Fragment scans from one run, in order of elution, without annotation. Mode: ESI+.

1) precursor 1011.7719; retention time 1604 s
msms = [(727.499,90),(729.512,104),(801.535,54),(1009.752,104),(1011.771,9999)]

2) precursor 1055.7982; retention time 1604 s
msms = [(771.524,217),(772.529,96),(773.540,244),(774.541,120),(845.563,71),(1053.778,157),(1055.797,9999)]

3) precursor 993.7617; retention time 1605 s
msms = [(683.472,55),(711.503,67),(993.761,9999)]

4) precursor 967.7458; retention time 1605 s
msms = [(683.471,60),(965.725,186),(967.744,9999)]

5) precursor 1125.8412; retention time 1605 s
msms = [(771.524,79),(815.551,389),(816.556,201),(817.559,66),(843.581,396),(844.583,161),(915.603,58),(929.619,88),(1055.796,199),(1056.799,218),(1057.804,78),(1125.839,9999)]

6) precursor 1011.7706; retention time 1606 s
msms = [(727.499,93),(729.513,99),(730.516,55),(1009.754,55),(1011.771,9999)]

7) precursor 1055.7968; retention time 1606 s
msms = [(771.525,203),(772.527,88),(773.539,254),(774.543,124),(845.564,67),(1053.774,55),(1055.797,9999)]

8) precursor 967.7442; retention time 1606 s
msms = [(683.468,52),(965.725,78),(967.744,9999)]

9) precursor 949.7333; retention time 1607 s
msms = [(948.984,65),(949.312,93),(949.655,112),(949.734,9999)]

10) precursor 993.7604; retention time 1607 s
msms = [(683.470,60),(993.760,9999)]

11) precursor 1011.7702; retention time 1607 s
msms = [(727.497,118),(728.499,51),(729.514,161),(730.516,72),(801.534,67),(1011.770,9999)]

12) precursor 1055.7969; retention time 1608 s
msms = [(489.268,51),(771.524,301),(772.527,120),(773.538,345),(774.542,133),(845.560,86),(846.562,50),(859.575,64),(1055.796,9999)]

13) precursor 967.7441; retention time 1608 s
msms = [(683.472,52),(965.724,57),(967.744,9999)]

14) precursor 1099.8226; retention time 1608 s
msms = [(533.294,54),(815.550,316),(816.555,149),(817.564,384),(818.571,158),(889.586,59),(1097.809,54),(1099.823,9999)]

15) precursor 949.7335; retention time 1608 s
msms = [(639.445,51),(739.499,54),(949.732,9999)]

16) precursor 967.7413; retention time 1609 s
msms = [(683.473,59),(685.487,61),(967.744,9999)]

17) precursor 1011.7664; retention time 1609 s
msms = [(727.498,109),(728.502,55),(729.513,130),(730.517,62),(1011.770,9999)]

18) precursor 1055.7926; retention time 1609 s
msms = [(771.524,218),(772.527,95),(773.540,242),(774.542,100),(845.559,69),(1055.797,9999)]

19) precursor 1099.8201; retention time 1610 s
msms = [(815.551,267),(816.554,137),(817.566,300),(818.570,144),(889.587,54),(1099.823,9999)]

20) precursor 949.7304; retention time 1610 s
msms = [(948.979,75),(949.313,134),(949.648,128),(949.733,9999),(949.989,77)]

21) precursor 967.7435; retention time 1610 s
msms = [(683.471,59),(685.485,60),(967.745,9999)]

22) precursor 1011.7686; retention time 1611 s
msms = [(727.497,103),(728.502,56),(729.513,132),(730.515,61),(801.535,57),(1011.770,9999)]

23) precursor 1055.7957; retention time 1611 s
msms = [(489.269,54),(771.524,248),(772.528,95),(773.540,304),(774.544,150),(845.564,60),(1055.797,9999)]

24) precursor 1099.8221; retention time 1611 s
msms = [(533.294,65),(815.551,301),(816.555,159),(817.566,393),(818.570,151),(889.587,72),(1099.823,9999)]

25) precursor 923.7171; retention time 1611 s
msms = [(921.618,64),(921.701,94),(923.718,9999)]

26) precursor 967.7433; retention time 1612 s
msms = [(683.471,61),(685.484,80),(967.743,9999)]

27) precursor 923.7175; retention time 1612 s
msms = [(921.615,78),(921.702,64),(923.717,9999)]

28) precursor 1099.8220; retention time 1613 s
msms = [(533.294,51),(815.551,369),(816.553,165),(817.565,361),(818.568,154),(819.573,64),(889.586,77),(903.604,51),(1099.822,9999)]

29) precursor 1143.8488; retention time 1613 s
msms = [(859.576,365),(860.581,176),(861.589,470),(862.595,189),(1143.848,9999)]

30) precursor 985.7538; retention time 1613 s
msms = [(311.297,80),(701.482,102),(983.720,379),(985.754,9999)]

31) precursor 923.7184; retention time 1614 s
msms = [(923.718,9999)]

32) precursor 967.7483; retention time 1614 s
msms = [(683.472,59),(685.487,87),(967.744,9999)]

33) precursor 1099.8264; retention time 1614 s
msms = [(815.551,310),(816.554,177),(817.565,358),(818.570,178),(889.586,69),(1099.823,9999)]

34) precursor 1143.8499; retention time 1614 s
msms = [(859.577,354),(860.581,223),(861.594,410),(862.598,210),(1143.851,9999)]

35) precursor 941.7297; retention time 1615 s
msms = [(309.280,91),(939.695,233),(941.730,9999)]

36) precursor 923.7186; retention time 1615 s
msms = [(923.719,9999)]

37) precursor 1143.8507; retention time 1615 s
msms = [(577.325,55),(859.578,427),(860.580,251),(861.593,523),(862.596,231),(863.600,62),(933.614,85),(1143.850,9999)]

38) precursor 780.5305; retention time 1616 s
msms = [(309.279,70),(778.052,74),(780.531,9999)]

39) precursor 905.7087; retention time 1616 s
msms = [(905.708,9999)]

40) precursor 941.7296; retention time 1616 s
msms = [(939.691,318),(941.728,9999)]

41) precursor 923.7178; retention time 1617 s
msms = [(923.718,9999),(924.136,58)]

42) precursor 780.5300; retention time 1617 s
msms = [(778.057,62),(780.530,9999)]

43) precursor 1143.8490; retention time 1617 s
msms = [(577.320,60),(859.576,327),(860.580,182),(861.593,389),(862.596,194),(933.615,58),(1143.849,9999)]

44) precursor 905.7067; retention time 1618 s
msms = [(905.707,9999)]

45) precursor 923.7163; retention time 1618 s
msms = [(923.718,9999)]

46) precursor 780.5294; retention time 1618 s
msms = [(309.280,76),(780.531,9999)]

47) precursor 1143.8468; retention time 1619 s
msms = [(859.578,488),(860.581,254),(861.592,504),(862.596,236),(863.598,73),(933.614,89),(1143.849,9999)]

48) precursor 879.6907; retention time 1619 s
msms = [(780.530,348),(781.033,291),(781.535,96),(877.590,120),(877.675,61),(879.693,9999)]

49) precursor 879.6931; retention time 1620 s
msms = [(780.531,272),(781.032,226),(781.534,67),(877.588,123),(877.675,53),(879.692,9999)]

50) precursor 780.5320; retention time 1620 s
msms = [(309.281,96),(780.531,9999)]

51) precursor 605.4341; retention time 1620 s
msms = [(209.116,69),(605.433,9999)]

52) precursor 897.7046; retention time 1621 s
msms = [(780.521,108),(781.030,84),(895.128,104),(895.669,144),(896.125,100),(897.701,9999)]

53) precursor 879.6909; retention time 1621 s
msms = [(780.531,216),(781.032,129),(877.588,87),(879.692,9999)]

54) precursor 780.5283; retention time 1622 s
msms = [(309.280,71),(780.530,9999)]

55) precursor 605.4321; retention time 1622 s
msms = [(209.116,70),(605.433,9999)]

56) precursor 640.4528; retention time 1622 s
msms = [(605.433,751),(605.934,557),(606.435,226),(606.938,60),(640.454,9999)]

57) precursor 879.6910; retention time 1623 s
msms = [(780.529,147),(781.031,72),(877.589,76),(879.691,9999)]

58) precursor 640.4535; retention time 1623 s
msms = [(605.433,644),(605.934,531),(606.435,177),(640.453,9999)]

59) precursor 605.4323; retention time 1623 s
msms = [(209.115,102),(605.432,9999)]

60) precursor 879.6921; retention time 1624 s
msms = [(780.529,92),(877.584,75),(879.691,9999)]

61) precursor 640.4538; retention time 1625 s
msms = [(605.432,443),(605.933,386),(606.435,192),(606.938,50),(640.453,9999)]

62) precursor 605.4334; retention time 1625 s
msms = [(604.420,82),(605.433,9999),(605.492,109)]

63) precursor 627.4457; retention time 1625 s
msms = [(309.281,104),(592.929,106),(624.917,75),(627.446,9999)]

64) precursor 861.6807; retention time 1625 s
msms = [(265.962,103),(861.681,9999)]

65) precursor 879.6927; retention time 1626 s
msms = [(780.530,52),(877.588,79),(879.692,9999)]

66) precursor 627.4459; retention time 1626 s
msms = [(309.281,56),(592.426,74),(627.446,9999)]

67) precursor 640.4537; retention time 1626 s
msms = [(605.433,369),(605.934,275),(606.436,100),(640.454,9999)]

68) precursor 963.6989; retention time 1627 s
msms = [(595.331,188),(605.431,205),(605.935,148),(963.699,9999)]

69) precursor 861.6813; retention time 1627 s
msms = [(265.964,118),(861.682,9999)]

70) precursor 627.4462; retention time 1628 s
msms = [(592.425,53),(627.446,9999)]

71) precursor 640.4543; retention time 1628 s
msms = [(605.432,269),(605.936,154),(606.435,86),(640.454,9999)]

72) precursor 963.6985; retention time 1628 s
msms = [(595.331,236),(605.434,113),(605.938,66),(963.699,9999)]

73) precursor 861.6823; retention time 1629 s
msms = [(859.106,81),(861.681,9999)]

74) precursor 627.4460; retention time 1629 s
msms = [(626.436,58),(627.446,9999)]

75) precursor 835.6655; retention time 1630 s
msms = [(627.446,76),(662.968,54),(767.524,177),(768.023,144),(768.526,83),(802.544,125),(803.043,76),(803.546,67),(833.561,244),(835.666,9999)]

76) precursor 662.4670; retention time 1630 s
msms = [(592.425,96),(627.447,1925),(627.947,1506),(628.450,602),(628.950,179),(662.467,9999)]

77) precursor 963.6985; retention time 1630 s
msms = [(595.333,226),(605.435,84),(963.698,9999)]

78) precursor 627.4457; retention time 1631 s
msms = [(627.446,9999),(627.804,56)]

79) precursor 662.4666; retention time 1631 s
msms = [(627.446,1477),(627.948,1034),(628.449,499),(628.953,122),(662.467,9999)]

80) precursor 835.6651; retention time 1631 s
msms = [(802.543,121),(803.046,151),(803.547,56),(833.562,148),(835.666,9999)]

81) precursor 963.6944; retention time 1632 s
msms = [(595.330,261),(963.697,9999)]

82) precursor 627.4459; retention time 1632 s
msms = [(627.447,9999),(627.806,64)]

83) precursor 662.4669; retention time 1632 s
msms = [(627.446,989),(627.948,817),(628.450,361),(628.950,110),(662.468,9999)]

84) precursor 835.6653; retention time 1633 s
msms = [(802.543,288),(803.047,279),(803.549,158),(833.562,124),(835.666,9999)]

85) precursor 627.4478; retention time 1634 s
msms = [(627.447,9999),(627.804,59)]

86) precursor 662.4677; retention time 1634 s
msms = [(627.446,749),(627.948,596),(628.450,242),(628.951,77),(662.467,9999)]

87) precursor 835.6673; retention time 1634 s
msms = [(802.545,517),(803.045,488),(803.548,267),(804.048,101),(833.564,104),(833.648,55),(835.666,9999)]

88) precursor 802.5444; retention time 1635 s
msms = [(309.280,59),(627.445,53),(627.950,78),(662.470,76),(767.522,62),(768.026,70),(787.524,64),(800.073,215),(800.573,161),(800.668,53),(802.544,9999)]

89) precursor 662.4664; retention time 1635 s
msms = [(627.447,487),(627.949,343),(628.451,158),(628.951,69),(662.468,9999)]

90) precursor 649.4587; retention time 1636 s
msms = [(337.311,56),(614.440,133),(614.941,130),(615.441,57),(649.460,9999)]

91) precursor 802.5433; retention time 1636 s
msms = [(309.281,96),(662.467,53),(800.073,146),(800.573,125),(802.545,9999)]

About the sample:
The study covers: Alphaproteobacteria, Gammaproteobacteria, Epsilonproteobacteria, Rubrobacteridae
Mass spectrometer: maXis
Material: bacterial cells
Extract: acetone extract of biomass
Method: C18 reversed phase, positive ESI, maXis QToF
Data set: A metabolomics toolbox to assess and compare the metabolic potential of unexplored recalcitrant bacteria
